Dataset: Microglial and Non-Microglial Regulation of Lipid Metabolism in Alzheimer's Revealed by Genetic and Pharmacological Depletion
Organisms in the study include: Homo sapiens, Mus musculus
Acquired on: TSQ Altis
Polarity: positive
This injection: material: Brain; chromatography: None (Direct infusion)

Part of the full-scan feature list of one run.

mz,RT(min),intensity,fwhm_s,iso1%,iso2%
503.2,0.84,3.6e5,18,-,-
703.5,0.84,3.5e5,9,-,-
761.8,0.84,3.5e5,4,-,-
826.9,0.84,3.5e5,7,-,-
610.0,0.84,3.2e5,256,-,-
909.2,0.84,3.0e5,259,-,-
686.1,0.84,3.0e5,3,-,-
989.3,0.84,2.9e5,8,-,-
891.8,0.84,2.7e5,11,-,-
862.3,0.84,3.6e5,3,-,-
637.8,0.84,3.6e5,13,-,-
974.9,0.84,3.4e5,4,-,-
904.3,0.84,3.4e5,257,-,-
688.3,0.84,3.3e5,5,-,-
644.4,0.84,3.2e5,5,-,-
959.6,0.84,3.1e5,271,-,-
514.0,0.84,3.1e5,14,-,-
689.4,0.84,3.0e5,7,-,-
585.7,0.84,2.8e5,10,-,-
948.5,0.84,2.7e5,4,-,-
909.7,0.84,2.6e5,4,-,-
972.3,0.85,3.4e5,271,85,-
936.2,0.85,3.3e5,11,-,-
934.3,0.85,3.1e5,256,-,-
535.6,0.85,3.0e5,10,-,-
924.5,0.85,3.0e5,303,-,-
746.1,0.86,3.7e5,252,-,-
923.0,0.86,3.6e5,5,-,-
844.7,0.86,3.6e5,3,-,-
561.4,0.86,3.5e5,10,-,-
544.0,0.86,3.3e5,25,-,-
863.3,0.86,3.3e5,5,-,-
648.9,0.86,3.3e5,252,-,-
975.4,0.86,3.2e5,13,-,-
531.8,0.86,3.1e5,4,-,-
922.4,0.87,3.7e5,295,-,-
560.6,0.87,3.6e5,11,-,-
684.7,0.87,3.5e5,5,-,-
507.7,0.87,3.5e5,5,-,-
898.1,0.87,3.4e5,4,-,-
860.0,0.87,3.3e5,4,-,-
940.3,0.87,3.1e5,19,-,-
918.1,0.87,3.0e5,9,-,-
982.9,0.87,2.8e5,8,-,-
992.9,0.87,2.7e5,8,-,-
668.2,0.88,3.5e5,270,-,-
978.7,0.88,3.3e5,254,-,-
952.7,0.88,3.1e5,256,-,-
918.9,0.88,2.8e5,4,-,-
576.1,0.89,3.8e5,7,-,-
899.8,0.89,3.5e5,19,-,-
659.2,0.89,3.5e5,10,-,-
978.2,0.89,3.4e5,16,-,-
536.5,0.89,3.3e5,16,-,-
998.4,0.89,3.3e5,270,72,-
863.6,0.89,3.2e5,259,-,-
970.7,0.89,3.2e5,7,-,-
974.5,0.89,3.2e5,3,-,-
641.8,0.89,3.1e5,8,-,-
988.2,0.89,2.5e5,5,-,-
663.3,0.90,3.7e5,3,-,-
541.1,0.90,3.5e5,14,-,-
988.9,0.90,3.3e5,248,-,-
624.3,0.90,3.0e5,253,-,-
655.9,0.90,3.0e5,7,-,-
857.8,0.90,2.5e5,4,-,-
687.5,0.90,3.6e5,8,-,-
873.3,0.90,3.6e5,13,-,-
716.3,0.90,3.6e5,264,-,-
654.5,0.90,3.6e5,11,-,-
896.2,0.90,3.5e5,7,-,-
962.9,0.90,3.2e5,5,-,-
941.0,0.90,3.1e5,248,-,-
951.1,0.90,3.1e5,5,-,-
977.8,0.90,3.1e5,260,-,-
518.7,0.90,2.7e5,5,-,-
899.5,0.91,3.5e5,354,-,-
757.0,0.91,3.4e5,3,-,-
889.1,0.91,3.2e5,260,-,-
993.7,0.91,3.1e5,11,-,-
907.2,0.91,3.1e5,7,-,-
540.3,0.91,2.9e5,21,-,-
648.4,0.91,2.8e5,248,-,-
985.5,0.91,2.5e5,9,-,-
674.3,0.92,3.7e5,11,-,-
577.3,0.92,3.5e5,8,-,-
672.4,0.92,3.4e5,251,-,-
616.0,0.92,3.2e5,253,-,-
969.3,0.92,2.8e5,248,-,-
685.8,0.93,3.7e5,255,-,-
881.9,0.93,3.7e5,247,-,-
505.3,0.93,3.7e5,8,-,-
892.1,0.93,3.6e5,6,-,-
905.6,0.93,3.6e5,8,-,-
903.7,0.93,3.4e5,11,-,-
990.1,0.93,3.4e5,4,-,-
647.0,0.93,3.3e5,248,-,-
979.7,0.93,2.9e5,262,-,-
902.0,0.93,2.9e5,6,-,-
671.0,0.93,2.4e5,247,-,-
911.4,0.94,3.7e5,264,-,-
580.1,0.94,3.5e5,16,-,-
655.4,0.94,3.5e5,5,-,-
720.0,0.94,3.4e5,5,-,-
556.0,0.94,3.3e5,5,-,-
952.2,0.94,3.3e5,249,-,-
935.5,0.94,3.2e5,262,-,-
958.2,0.94,3.1e5,285,-,-
984.1,0.94,2.9e5,3,-,-
644.7,0.94,2.9e5,3,-,-
957.6,0.94,2.9e5,265,-,-
926.8,0.95,3.7e5,249,-,-
881.4,0.95,3.6e5,258,-,-
672.9,0.95,3.6e5,264,-,-
590.1,0.95,3.5e5,9,-,-
628.9,0.95,3.5e5,249,-,-
998.0,0.95,3.5e5,256,84,-
714.6,0.95,3.4e5,10,-,-
689.1,0.95,3.1e5,257,-,-
620.4,0.95,3.0e5,6,-,-
612.4,0.95,3.0e5,253,-,-
992.5,0.95,2.9e5,7,-,-
726.9,0.95,3.7e5,5,-,-
721.1,0.95,3.7e5,263,-,-
666.8,0.95,3.7e5,246,-,-
684.4,0.95,3.4e5,248,-,-
673.8,0.95,3.3e5,246,-,-
901.1,0.95,3.3e5,248,-,-
534.2,0.95,3.1e5,7,-,-
626.9,0.95,3.0e5,288,-,-
664.2,0.96,3.7e5,256,-,-
915.5,0.96,3.7e5,263,-,-
618.9,0.96,3.5e5,253,-,-
936.5,0.96,3.5e5,261,-,-
549.6,0.96,3.5e5,4,-,-
707.9,0.96,3.4e5,3,-,-
823.8,0.96,3.4e5,4,-,-
920.3,0.96,3.4e5,249,-,-
967.1,0.96,3.3e5,256,-,-
582.4,0.96,3.3e5,18,-,-
520.2,0.96,3.2e5,8,-,-
560.0,0.96,3.2e5,5,-,-
526.8,0.96,3.2e5,7,-,-
527.4,0.96,2.9e5,7,-,-
734.0,0.97,3.6e5,4,-,-
638.1,0.97,3.6e5,249,-,-
643.2,0.97,3.6e5,288,-,-
900.3,0.97,3.5e5,16,-,-
997.2,0.97,3.4e5,5,-,-
506.0,0.97,3.4e5,35,-,-
626.0,0.97,3.3e5,256,-,-
876.0,0.97,3.2e5,248,-,-
586.0,0.97,3.1e5,4,-,-
913.0,0.97,3.0e5,245,-,-
970.1,0.97,2.9e5,256,-,-
536.4,0.97,2.8e5,4,-,-
953.9,0.97,2.6e5,246,-,-
963.1,0.97,2.5e5,245,-,-
977.1,0.97,2.4e5,249,-,-
600.9,0.98,3.8e5,246,-,-
621.7,0.98,3.5e5,268,-,-
925.2,0.98,3.4e5,254,-,-
872.8,0.98,3.3e5,248,-,-
644.2,0.98,3.3e5,244,-,-
968.8,0.98,3.1e5,246,-,-
955.2,0.98,2.9e5,250,-,-
944.0,0.98,2.8e5,251,-,-
847.8,0.98,2.8e5,247,-,-
989.8,0.98,2.8e5,244,-,-
992.0,0.98,2.7e5,248,-,-
592.4,0.99,3.6e5,12,-,-
607.6,0.99,3.6e5,246,-,-
869.7,0.99,3.6e5,250,-,-
889.9,0.99,3.3e5,246,-,-
564.4,0.99,3.3e5,6,-,-
587.8,0.99,3.2e5,7,-,-
955.6,0.99,3.1e5,246,-,-
555.6,0.99,2.9e5,4,-,-
654.3,0.99,2.7e5,245,-,-
995.1,0.99,2.7e5,246,-,-
974.9,0.99,2.6e5,249,88,-
999.4,0.99,2.4e5,251,-,-
650.1,1.00,3.6e5,248,-,-
642.3,1.00,3.4e5,251,-,-
987.5,1.00,3.2e5,252,-,-
855.9,1.00,3.0e5,248,-,-
950.2,1.00,2.9e5,259,-,-
862.0,1.00,2.7e5,244,-,-
932.6,1.00,3.7e5,253,-,-
832.0,1.00,3.7e5,251,-,-
673.3,1.00,3.6e5,244,-,-
937.8,1.00,3.6e5,254,-,-
660.6,1.00,3.5e5,267,-,-
647.8,1.00,3.5e5,249,-,-
895.0,1.00,3.5e5,250,-,-
859.3,1.00,3.5e5,253,-,-
714.1,1.00,3.4e5,245,-,-
688.7,1.00,3.4e5,267,-,-
656.0,1.00,3.2e5,252,-,-
857.0,1.00,3.2e5,252,-,-
